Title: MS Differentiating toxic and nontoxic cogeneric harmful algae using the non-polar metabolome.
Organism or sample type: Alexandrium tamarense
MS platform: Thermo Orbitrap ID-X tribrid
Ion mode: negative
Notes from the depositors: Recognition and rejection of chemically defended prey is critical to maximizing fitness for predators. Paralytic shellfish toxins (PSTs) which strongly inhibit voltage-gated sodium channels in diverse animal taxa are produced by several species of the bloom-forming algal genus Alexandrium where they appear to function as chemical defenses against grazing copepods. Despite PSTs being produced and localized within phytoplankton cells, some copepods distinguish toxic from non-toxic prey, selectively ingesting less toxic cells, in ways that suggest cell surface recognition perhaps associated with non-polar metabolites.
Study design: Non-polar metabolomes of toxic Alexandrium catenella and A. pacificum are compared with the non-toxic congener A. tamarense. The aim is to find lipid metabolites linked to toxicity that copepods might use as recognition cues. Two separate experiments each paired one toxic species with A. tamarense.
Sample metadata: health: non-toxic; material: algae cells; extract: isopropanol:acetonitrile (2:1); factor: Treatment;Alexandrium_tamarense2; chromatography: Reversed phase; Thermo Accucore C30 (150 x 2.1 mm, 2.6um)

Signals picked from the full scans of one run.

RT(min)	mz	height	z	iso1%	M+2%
1.76	393.228	2.1e5	-	-	-
1.76	559.312	2.1e5	-	-	-
1.76	447.149	2.0e5	-	-	-
1.77	250.145	4.6e5	-	-	-
1.77	673.415	4.5e5	1	38	-
1.77	737.503	3.8e5	1	46	-
1.77	703.439	3.7e5	-	-	-
1.77	666.386	3.6e5	1	45	-
1.77	695.492	3.2e5	1	43	-
1.77	577.301	3.0e5	-	-	-
1.77	392.248	2.9e5	-	-	-
1.77	571.294	2.8e5	-	-	-
1.77	629.390	2.8e5	-	-	-
1.77	570.372	2.8e5	-	-	-
1.77	526.348	2.7e5	-	-	-
1.77	767.514	2.6e5	-	-	-
1.77	504.147	2.6e5	-	-	-
1.77	558.372	2.5e5	-	-	-
1.77	807.545	2.4e5	-	-	-
1.77	653.301	2.1e5	-	-	-
1.77	579.353	2.1e5	-	-	-
1.77	837.556	2.0e5	-	-	-
1.77	480.342	2.0e5	-	-	-
1.78	863.572	1.9e5	-	-	-
1.78	795.545	1.8e5	-	-	-
1.78	583.294	1.8e5	-	-	-
1.78	305.176	1.7e5	-	-	-
1.78	765.535	1.7e5	-	-	-
1.78	823.540	1.7e5	-	-	-
1.78	795.490	1.6e5	-	-	-
1.79	469.227	2.1e5	-	-	-
1.80	751.519	1.8e5	-	-	-
1.80	707.378	1.8e5	-	-	-
1.80	529.285	1.6e5	-	-	-
1.81	311.259	7.8e5	1	25	-
1.81	691.349	4.4e5	1	48	-
1.81	172.830	2.8e5	-	-	-
1.81	168.836	2.7e5	-	-	-
1.81	535.365	2.3e5	-	-	-
1.81	611.356	2.2e5	-	-	-
